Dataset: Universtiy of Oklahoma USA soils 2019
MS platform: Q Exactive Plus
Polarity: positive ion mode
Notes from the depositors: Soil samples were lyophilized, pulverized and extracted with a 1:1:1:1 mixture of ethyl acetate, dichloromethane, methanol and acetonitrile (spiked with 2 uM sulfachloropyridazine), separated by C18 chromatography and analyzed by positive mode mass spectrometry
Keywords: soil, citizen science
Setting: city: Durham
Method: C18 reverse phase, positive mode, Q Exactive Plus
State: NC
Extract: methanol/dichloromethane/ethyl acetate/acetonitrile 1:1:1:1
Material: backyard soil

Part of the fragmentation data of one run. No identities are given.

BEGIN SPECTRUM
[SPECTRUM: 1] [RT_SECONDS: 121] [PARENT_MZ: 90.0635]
Mass;rel. int.
88.0235;71
79.0183;179
72.0813;28
70.0132;47
62.0324;54
61.0290;50
56.9655;999
END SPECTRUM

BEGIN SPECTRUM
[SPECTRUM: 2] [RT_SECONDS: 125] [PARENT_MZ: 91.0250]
Mass;rel. int.
88.0236;46
79.0184;134
77.0134;21
70.0129;38
56.9655;999
END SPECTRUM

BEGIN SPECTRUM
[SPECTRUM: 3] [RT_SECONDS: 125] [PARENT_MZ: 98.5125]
Mass;rel. int.
96.0096;19
90.9481;17
87.0044;169
77.9992;25
72.9376;21
56.9655;999
END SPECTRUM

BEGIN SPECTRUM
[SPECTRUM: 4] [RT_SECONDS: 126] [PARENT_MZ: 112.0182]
Mass;rel. int.
98.0077;615
97.0098;31
89.0024;999
88.9527;69
88.0046;34
86.0185;242
84.0811;63
84.0451;27
77.0133;622
70.9423;190
68.0081;194
61.0402;72
60.0448;27
56.9655;368
END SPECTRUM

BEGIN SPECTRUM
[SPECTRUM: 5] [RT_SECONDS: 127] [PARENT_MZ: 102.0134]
Mass;rel. int.
97.0287;11
88.0236;226
79.0184;528
70.0132;122
56.9655;999
END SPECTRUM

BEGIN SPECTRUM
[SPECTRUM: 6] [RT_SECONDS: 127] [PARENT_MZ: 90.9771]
Mass;rel. int.
88.0235;71
79.0183;130
70.0131;34
56.9655;999
END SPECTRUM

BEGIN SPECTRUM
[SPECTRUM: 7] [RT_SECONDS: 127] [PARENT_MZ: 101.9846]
Mass;rel. int.
97.0287;11
88.0235;262
79.0184;536
70.0131;129
56.9655;999
END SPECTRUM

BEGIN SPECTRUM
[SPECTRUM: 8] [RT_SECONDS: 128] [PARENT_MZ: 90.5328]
Mass;rel. int.
88.0235;84
79.0183;158
70.0131;49
62.0324;23
61.0291;19
56.9655;999
END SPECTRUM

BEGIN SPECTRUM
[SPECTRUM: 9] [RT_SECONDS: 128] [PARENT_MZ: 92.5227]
Mass;rel. int.
90.0201;80
81.0147;174
72.0095;17
60.9583;999
59.9617;22
58.9614;14
56.9655;23
END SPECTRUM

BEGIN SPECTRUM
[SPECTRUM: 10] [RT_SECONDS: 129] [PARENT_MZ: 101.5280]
Mass;rel. int.
97.0079;12
88.0235;176
79.0183;546
70.0131;167
61.0079;13
56.9655;999
END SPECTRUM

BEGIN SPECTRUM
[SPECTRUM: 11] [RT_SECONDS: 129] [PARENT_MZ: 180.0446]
Mass;rel. int.
174.9848;999
156.9741;130
116.0021;44
97.9917;87
84.9600;27
56.9655;312
END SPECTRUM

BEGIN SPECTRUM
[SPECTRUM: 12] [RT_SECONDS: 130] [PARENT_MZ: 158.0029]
Mass;rel. int.
158.0028;26
148.0183;37
134.9964;40
130.0079;42
125.0025;999
120.0234;21
116.9862;55
112.0758;17
106.9921;562
98.9755;45
97.0079;672
84.9600;33
78.9975;220
56.9655;43
END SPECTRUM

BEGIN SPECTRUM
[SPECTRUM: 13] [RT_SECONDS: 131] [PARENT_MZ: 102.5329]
Mass;rel. int.
88.0235;222
79.0184;390
70.0132;111
56.9655;999
END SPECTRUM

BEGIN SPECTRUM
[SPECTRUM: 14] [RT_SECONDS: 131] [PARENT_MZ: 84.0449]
Mass;rel. int.
84.0448;999
81.0336;19
72.0284;93
60.9584;85
56.0502;206
END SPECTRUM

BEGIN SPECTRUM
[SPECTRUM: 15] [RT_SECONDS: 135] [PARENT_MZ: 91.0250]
Mass;rel. int.
88.0236;77
79.0183;144
70.0132;27
56.9655;999
END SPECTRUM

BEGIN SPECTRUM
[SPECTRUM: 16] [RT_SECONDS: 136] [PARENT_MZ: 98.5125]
Mass;rel. int.
96.0095;12
90.9480;14
87.0044;144
77.9990;18
72.9376;18
56.9655;999
END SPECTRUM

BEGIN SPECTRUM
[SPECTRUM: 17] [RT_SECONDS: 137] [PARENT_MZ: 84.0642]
Mass;rel. int.
81.0336;38
72.0284;252
60.9584;206
56.0502;999
END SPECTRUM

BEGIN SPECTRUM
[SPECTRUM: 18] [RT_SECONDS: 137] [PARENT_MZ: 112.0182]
Mass;rel. int.
98.0076;626
97.0098;35
95.0242;32
89.0023;999
88.9529;64
88.0044;38
86.0183;259
84.0813;40
77.0132;543
70.9424;137
68.0081;193
61.0402;116
56.9655;405
56.0503;33
END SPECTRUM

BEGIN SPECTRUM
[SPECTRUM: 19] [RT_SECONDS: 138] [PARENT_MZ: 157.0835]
Mass;rel. int.
157.0841;81
133.9744;72
133.9499;26
126.9551;57
116.0021;91
115.9642;271
97.9916;176
92.9485;48
88.9529;24
84.9602;29
74.9381;150
74.9319;37
56.9655;999
53.9398;71
END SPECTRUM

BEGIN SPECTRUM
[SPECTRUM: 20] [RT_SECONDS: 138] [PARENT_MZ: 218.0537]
Mass;rel. int.
218.0546;59
212.9543;57
199.9964;88
194.9730;34
194.9435;999
176.9804;11
176.9325;95
84.9601;15
END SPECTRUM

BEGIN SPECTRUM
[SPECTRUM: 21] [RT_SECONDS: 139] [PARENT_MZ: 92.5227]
Mass;rel. int.
90.0200;77
87.9493;12
81.0148;176
72.0092;13
60.9583;999
59.9616;55
58.9616;15
56.9656;27
END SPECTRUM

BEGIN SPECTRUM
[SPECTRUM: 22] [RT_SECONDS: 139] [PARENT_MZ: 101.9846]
Mass;rel. int.
97.0286;12
88.0235;233
79.0183;522
70.0131;131
56.9655;999
END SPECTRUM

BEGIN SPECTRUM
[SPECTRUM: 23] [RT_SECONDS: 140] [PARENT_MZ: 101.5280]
Mass;rel. int.
97.0080;12
88.0235;181
79.0183;580
70.0131;184
61.0078;16
56.9655;999
END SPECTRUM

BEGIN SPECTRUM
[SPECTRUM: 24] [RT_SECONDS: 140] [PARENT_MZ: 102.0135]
Mass;rel. int.
97.0286;11
97.0079;10
88.0235;253
79.0184;538
70.0131;126
56.9655;999
END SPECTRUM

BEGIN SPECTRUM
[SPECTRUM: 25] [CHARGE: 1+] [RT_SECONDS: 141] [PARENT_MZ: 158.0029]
Mass;rel. int.
158.0026;23
148.0181;35
134.9963;25
130.0079;37
125.0025;999
120.0236;19
116.9861;38
106.9921;554
98.9756;33
97.0079;661
84.9602;24
78.9975;236
60.9872;17
56.9655;42
END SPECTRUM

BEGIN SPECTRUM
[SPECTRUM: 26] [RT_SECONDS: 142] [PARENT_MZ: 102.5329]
Mass;rel. int.
88.0235;185
79.0184;437
70.0131;119
56.9655;999
END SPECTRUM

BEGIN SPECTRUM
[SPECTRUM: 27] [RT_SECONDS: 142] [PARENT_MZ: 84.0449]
Mass;rel. int.
84.0448;999
81.0337;18
72.0284;65
60.9584;71
56.0502;223
END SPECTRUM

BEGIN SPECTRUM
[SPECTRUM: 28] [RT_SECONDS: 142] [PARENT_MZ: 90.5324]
Mass;rel. int.
88.0235;76
79.0184;194
72.0814;16
70.0131;39
62.0326;11
61.0290;12
56.9655;999
END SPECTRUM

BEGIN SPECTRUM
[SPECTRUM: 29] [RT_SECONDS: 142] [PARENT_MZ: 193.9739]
Mass;rel. int.
170.9724;10
135.0440;999
107.0493;186
58.0658;244
END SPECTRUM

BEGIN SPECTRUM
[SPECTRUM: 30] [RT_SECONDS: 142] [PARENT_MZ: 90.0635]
Mass;rel. int.
88.0235;88
79.0184;165
72.0813;38
70.0131;43
62.0324;34
61.0291;47
56.9655;999
END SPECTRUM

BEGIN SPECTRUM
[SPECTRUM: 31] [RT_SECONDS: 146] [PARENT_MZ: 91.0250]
Mass;rel. int.
88.0236;50
79.0183;137
77.0133;16
70.0132;51
56.9655;999
END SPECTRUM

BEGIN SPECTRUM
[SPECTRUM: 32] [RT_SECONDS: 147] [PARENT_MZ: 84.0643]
Mass;rel. int.
72.0286;168
60.9583;179
56.0502;999
END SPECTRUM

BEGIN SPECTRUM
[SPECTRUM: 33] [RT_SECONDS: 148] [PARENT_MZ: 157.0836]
Mass;rel. int.
157.0846;74
133.9744;63
133.9499;26
126.9553;47
125.0543;32
116.0020;116
115.9642;244
97.9916;165
92.9484;67
84.9603;26
74.9381;137
74.9314;31
56.9655;999
53.9397;53
END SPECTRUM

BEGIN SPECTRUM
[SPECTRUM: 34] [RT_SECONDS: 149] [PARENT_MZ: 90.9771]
Mass;rel. int.
88.0236;74
79.0183;161
77.0132;18
70.0129;19
56.9655;999
END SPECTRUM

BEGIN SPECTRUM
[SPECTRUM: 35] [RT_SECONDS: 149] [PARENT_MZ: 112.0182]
Mass;rel. int.
107.0128;37
98.0075;536
89.0023;999
88.9529;36
88.0047;99
86.0184;192
84.0812;39
84.0449;28
79.9969;32
77.0133;535
70.9422;101
68.0080;142
61.0403;94
56.9655;306
END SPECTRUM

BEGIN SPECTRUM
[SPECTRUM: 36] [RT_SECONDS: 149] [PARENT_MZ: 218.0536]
Mass;rel. int.
218.0546;104
212.9542;53
199.9959;79
194.9727;38
194.9434;999
176.9323;102
135.0552;28
95.0496;12
84.9602;14
56.9655;14
END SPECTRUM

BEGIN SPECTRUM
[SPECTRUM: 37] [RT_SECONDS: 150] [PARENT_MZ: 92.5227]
Mass;rel. int.
90.0198;104
81.0147;152
60.9583;999
59.9617;27
58.9615;21
END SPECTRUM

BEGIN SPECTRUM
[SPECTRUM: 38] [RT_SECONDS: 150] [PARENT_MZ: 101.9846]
Mass;rel. int.
88.0235;240
79.0184;497
70.0131;136
56.9655;999
END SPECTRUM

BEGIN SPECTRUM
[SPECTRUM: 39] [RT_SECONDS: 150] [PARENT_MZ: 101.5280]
Mass;rel. int.
88.0235;183
79.0183;559
70.0131;173
61.0078;13
56.9655;999
END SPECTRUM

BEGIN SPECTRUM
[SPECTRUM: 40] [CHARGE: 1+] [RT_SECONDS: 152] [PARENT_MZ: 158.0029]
Mass;rel. int.
158.0029;23
148.0185;44
130.0078;46
125.0025;999
120.0236;24
116.9859;18
112.0757;16
106.9922;561
98.9757;18
97.0079;686
84.9601;24
78.9975;240
60.9872;16
56.9655;37
END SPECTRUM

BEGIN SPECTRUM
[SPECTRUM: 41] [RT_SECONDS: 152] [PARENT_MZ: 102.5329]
Mass;rel. int.
88.0235;187
79.0184;395
70.0132;107
56.9655;999
END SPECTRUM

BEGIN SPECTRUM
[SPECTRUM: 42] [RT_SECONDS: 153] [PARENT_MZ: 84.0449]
Mass;rel. int.
84.0448;999
81.0336;7
72.0284;28
60.9584;59
56.0502;224
END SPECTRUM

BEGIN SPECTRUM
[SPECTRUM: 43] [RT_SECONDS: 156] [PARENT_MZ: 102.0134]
Mass;rel. int.
88.0235;273
79.0183;531
70.0131;133
61.0080;10
56.9655;999
END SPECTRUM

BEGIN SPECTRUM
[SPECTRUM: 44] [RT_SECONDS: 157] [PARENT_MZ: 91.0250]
Mass;rel. int.
88.0237;61
79.0182;141
77.0138;14
71.0125;22
70.0134;30
56.9655;999
END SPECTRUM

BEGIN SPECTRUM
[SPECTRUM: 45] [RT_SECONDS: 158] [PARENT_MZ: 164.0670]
Mass;rel. int.
164.0699;36
141.0249;706
140.9822;275
140.0297;36
139.9821;50
123.0405;46
118.0349;262
117.9662;141
116.9662;63
100.0247;999
84.9600;33
82.0144;204
81.9454;52
56.9654;48
END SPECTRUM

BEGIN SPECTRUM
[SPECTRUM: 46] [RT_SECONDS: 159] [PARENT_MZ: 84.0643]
Mass;rel. int.
72.0285;89
60.9584;131
56.0502;999
END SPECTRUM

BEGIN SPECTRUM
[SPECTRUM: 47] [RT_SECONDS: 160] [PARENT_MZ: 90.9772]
Mass;rel. int.
88.0234;35
85.8647;23
79.0185;119
77.0133;20
56.9655;999
END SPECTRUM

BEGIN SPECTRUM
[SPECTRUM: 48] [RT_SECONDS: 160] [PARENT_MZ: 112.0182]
Mass;rel. int.
98.0076;517
97.0098;35
89.0023;999
88.9529;39
88.0046;35
86.0184;159
84.0811;23
77.0133;667
70.9424;91
70.0654;22
68.0498;28
68.0081;164
61.0403;145
56.9655;349
END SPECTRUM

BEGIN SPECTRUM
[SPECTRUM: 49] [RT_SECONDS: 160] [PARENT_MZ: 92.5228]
Mass;rel. int.
90.0202;46
81.0150;131
72.0095;45
65.0392;36
60.9583;999
END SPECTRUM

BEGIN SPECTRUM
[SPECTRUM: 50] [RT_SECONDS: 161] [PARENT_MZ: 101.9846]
Mass;rel. int.
88.0235;230
79.0183;489
70.0131;130
61.0079;11
56.9655;999
END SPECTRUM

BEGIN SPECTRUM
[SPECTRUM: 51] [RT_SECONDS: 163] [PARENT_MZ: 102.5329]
Mass;rel. int.
88.0235;194
79.0184;423
70.0131;97
56.9655;999
END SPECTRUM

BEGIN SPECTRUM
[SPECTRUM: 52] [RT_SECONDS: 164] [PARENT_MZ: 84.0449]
Mass;rel. int.
84.0448;999
72.0284;20
60.9583;35
56.0502;206
END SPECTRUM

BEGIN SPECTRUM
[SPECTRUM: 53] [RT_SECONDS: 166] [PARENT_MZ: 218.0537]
Mass;rel. int.
218.0536;94
212.9537;60
199.9958;101
194.9730;50
194.9434;999
176.9327;111
135.0549;23
125.0593;12
105.0338;10
84.9603;20
56.9656;11
END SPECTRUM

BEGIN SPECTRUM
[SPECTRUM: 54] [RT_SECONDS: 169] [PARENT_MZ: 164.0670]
Mass;rel. int.
141.0249;664
140.9821;248
140.0299;49
139.9818;54
123.0404;53
121.0156;47
118.0347;199
117.9661;137
116.9663;96
100.0246;999
84.9602;61
82.0141;152
81.9455;42
56.9655;61
END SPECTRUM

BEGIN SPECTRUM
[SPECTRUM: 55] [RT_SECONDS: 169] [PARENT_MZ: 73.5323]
Mass;rel. int.
71.8020;69
71.0499;66
71.0296;153
68.6701;68
64.1309;69
57.0343;496
56.0502;999
END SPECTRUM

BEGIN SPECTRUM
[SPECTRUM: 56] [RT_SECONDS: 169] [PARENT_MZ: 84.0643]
Mass;rel. int.
72.0284;44
70.8834;98
67.0548;30
60.9583;45
56.0502;999
END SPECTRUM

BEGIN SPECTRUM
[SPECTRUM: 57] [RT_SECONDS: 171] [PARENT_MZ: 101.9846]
Mass;rel. int.
88.0235;246
79.0183;496
70.0131;143
56.9655;999
END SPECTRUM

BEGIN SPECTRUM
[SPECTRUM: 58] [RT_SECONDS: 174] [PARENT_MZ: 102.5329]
Mass;rel. int.
88.0235;226
79.0183;473
70.0131;102
56.9655;999
END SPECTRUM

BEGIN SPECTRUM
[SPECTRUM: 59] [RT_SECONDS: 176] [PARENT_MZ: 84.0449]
Mass;rel. int.
84.0448;999
72.0284;11
69.0580;6
67.0551;8
60.9584;35
56.0502;207
END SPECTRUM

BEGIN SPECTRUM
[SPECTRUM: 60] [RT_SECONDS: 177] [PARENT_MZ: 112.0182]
Mass;rel. int.
98.0076;726
89.0022;999
88.0235;30
88.0045;62
86.0184;378
84.0812;38
77.0132;760
73.0330;26
70.9424;192
68.0081;267
61.0402;126
59.9312;28
56.9654;393
END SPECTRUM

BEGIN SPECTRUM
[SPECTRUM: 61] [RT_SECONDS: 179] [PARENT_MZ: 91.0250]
Mass;rel. int.
88.0235;44
79.0182;154
76.5156;57
75.2228;37
72.2872;38
67.5105;226
60.2647;33
58.5053;59
56.9655;999
END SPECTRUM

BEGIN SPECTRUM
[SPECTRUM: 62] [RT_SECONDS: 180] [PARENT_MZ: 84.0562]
Mass;rel. int.
84.0558;980
60.9583;63
56.0502;999
51.9595;30
END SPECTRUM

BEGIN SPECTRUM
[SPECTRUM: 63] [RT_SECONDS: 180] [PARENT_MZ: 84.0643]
Mass;rel. int.
82.0658;26
77.9475;23
60.9582;47
56.0502;999
55.0550;30
END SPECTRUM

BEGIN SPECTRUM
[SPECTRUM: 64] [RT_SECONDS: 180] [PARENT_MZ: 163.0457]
Mass;rel. int.
163.0456;409
145.0645;10
140.0296;959
139.9820;999
138.0338;72
135.0072;11
122.0188;73
116.9662;577
105.0338;41
102.9703;18
98.9556;100
84.9600;152
80.9455;337
56.9655;21
END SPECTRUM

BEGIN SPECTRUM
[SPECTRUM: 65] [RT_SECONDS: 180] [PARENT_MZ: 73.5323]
Mass;rel. int.
71.7823;90
71.0295;100
61.8190;49
57.9895;49
57.0342;293
56.0502;999
END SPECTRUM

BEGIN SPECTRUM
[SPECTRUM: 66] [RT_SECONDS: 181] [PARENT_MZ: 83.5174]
Mass;rel. int.
60.9583;364
56.0502;999
55.0550;357
END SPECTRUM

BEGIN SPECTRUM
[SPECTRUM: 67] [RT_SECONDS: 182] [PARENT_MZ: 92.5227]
Mass;rel. int.
87.6558;62
81.3655;63
81.0146;66
78.1711;53
71.5215;133
69.6599;58
69.5068;150
60.9583;999
58.3113;56
END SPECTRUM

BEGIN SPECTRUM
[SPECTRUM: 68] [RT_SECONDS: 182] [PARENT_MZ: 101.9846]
Mass;rel. int.
97.0287;12
88.0235;235
79.0183;517
70.0131;134
56.9655;999
END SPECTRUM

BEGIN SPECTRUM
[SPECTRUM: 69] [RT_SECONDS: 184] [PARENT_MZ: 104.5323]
Mass;rel. int.
99.0250;11
97.0079;132
90.0199;232
81.0148;373
78.9976;18
72.0095;75
61.0405;18
60.9872;10
60.9583;999
60.0816;49
58.0657;73
END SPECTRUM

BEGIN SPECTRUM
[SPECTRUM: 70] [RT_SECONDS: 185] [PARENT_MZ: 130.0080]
Mass;rel. int.
130.0078;38
125.0026;21
124.9738;18
120.0236;297
106.9635;62
102.0130;30
97.0079;999
88.9529;254
84.0810;32
84.0448;144
78.9975;188
74.0242;48
60.9871;40
60.9583;26
END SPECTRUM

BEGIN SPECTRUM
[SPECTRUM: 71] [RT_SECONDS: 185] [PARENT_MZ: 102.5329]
Mass;rel. int.
88.0235;219
79.0183;411
70.0131;101
56.9655;999
END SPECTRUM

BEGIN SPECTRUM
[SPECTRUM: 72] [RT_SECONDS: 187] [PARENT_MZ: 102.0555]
Mass;rel. int.
88.0235;247
79.0183;453
70.0131;127
56.9655;999
END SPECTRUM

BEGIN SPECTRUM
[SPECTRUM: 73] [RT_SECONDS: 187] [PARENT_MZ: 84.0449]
Mass;rel. int.
84.0448;999
72.0285;23
67.0546;8
60.9583;28
56.0502;224
END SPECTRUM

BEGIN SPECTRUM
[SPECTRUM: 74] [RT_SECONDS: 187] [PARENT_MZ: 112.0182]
Mass;rel. int.
98.0075;560
97.0097;38
89.0023;999
88.0047;49
86.0186;247
84.0810;60
77.0133;716
70.9424;117
68.0080;368
65.9513;26
61.0403;249
56.9655;451
END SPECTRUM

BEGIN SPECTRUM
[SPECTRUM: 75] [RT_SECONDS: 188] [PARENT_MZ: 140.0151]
Mass;rel. int.
116.9858;14
116.9722;55
116.9656;299
114.0892;80
111.9686;20
98.9560;14
80.9455;86
74.0969;999
57.9354;21
56.9655;225
END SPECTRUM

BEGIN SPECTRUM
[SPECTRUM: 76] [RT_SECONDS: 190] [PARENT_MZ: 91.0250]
Mass;rel. int.
85.0460;51
70.7600;291
67.5106;327
60.2748;51
58.5053;107
56.9655;999
END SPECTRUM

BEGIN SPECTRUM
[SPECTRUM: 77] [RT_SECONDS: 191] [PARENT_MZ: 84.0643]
Mass;rel. int.
67.0547;29
60.9583;35
57.0706;114
56.0502;999
END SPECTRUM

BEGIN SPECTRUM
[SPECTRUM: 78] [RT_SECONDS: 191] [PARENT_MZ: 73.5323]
Mass;rel. int.
71.0298;86
57.0341;300
56.0502;999
55.0551;72
52.5084;54
END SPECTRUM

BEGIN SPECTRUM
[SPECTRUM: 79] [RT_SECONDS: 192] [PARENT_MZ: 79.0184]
Mass;rel. int.
79.0217;500
71.4174;140
67.5104;135
67.5070;60
63.9985;270
62.0598;54
56.9655;999
END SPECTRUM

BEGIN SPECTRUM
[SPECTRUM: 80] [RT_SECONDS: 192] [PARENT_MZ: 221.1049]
Mass;rel. int.
198.0007;327
179.9899;63
176.9890;16
174.9848;999
156.9740;94
90.9770;327
84.9603;10
END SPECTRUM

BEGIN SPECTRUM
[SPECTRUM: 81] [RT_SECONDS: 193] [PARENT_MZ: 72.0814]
Mass;rel. int.
72.0813;999
57.0580;128
56.0501;9
55.0550;438
55.0185;12
53.0393;8
END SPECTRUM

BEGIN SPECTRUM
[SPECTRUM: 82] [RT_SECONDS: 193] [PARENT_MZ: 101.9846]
Mass;rel. int.
88.0235;247
79.0183;495
70.0131;122
56.9655;999
END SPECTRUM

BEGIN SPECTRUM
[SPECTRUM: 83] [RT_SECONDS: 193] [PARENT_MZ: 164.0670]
Mass;rel. int.
141.0246;477
140.9819;156
140.0301;71
139.9818;33
128.0814;87
123.0403;143
120.1024;40
118.0350;242
117.9659;64
116.9664;38
100.0246;999
84.9600;34
82.0140;135
56.9655;39
END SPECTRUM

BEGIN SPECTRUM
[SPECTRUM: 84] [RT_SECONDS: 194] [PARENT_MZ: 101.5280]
Mass;rel. int.
88.0235;174
79.0183;552
70.0131;184
61.0077;16
56.9655;999
END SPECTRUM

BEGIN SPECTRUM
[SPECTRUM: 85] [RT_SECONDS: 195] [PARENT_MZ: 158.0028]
Mass;rel. int.
158.0031;28
148.0183;80
130.0080;63
125.0025;999
120.0235;42
112.0758;17
106.9922;558
97.0079;676
84.9601;17
78.9975;221
74.0243;16
60.9872;21
56.9655;43
END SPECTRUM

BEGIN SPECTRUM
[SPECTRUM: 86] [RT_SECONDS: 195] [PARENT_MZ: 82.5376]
Mass;rel. int.
80.0348;206
71.0296;999
58.9616;60
56.9655;652
56.0501;62
55.0550;770
END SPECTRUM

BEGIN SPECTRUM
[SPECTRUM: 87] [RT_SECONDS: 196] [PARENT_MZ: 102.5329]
Mass;rel. int.
97.0288;11
88.0236;175
79.0184;445
70.9589;23
70.0131;120
56.9655;999
END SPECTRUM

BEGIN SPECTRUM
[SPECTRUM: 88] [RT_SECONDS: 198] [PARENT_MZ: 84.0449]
Mass;rel. int.
84.0448;999
60.9584;22
57.0705;47
56.0502;185
55.0551;5
END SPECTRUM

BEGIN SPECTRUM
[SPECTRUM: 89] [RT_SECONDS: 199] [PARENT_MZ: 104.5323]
Mass;rel. int.
97.0079;122
95.0494;11
90.0200;199
86.0971;19
81.0148;339
78.9976;13
78.9687;12
72.0095;82
61.0403;14
60.9584;999
60.0815;63
58.0659;77
END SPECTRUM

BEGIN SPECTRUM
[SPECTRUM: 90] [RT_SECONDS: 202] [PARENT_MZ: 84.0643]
Mass;rel. int.
57.0706;407
56.0502;999
55.0551;21
END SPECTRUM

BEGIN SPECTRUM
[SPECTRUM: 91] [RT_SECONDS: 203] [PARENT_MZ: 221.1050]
Mass;rel. int.
198.0008;428
179.9899;65
174.9848;999
156.9742;110
90.9770;376
84.9601;20
END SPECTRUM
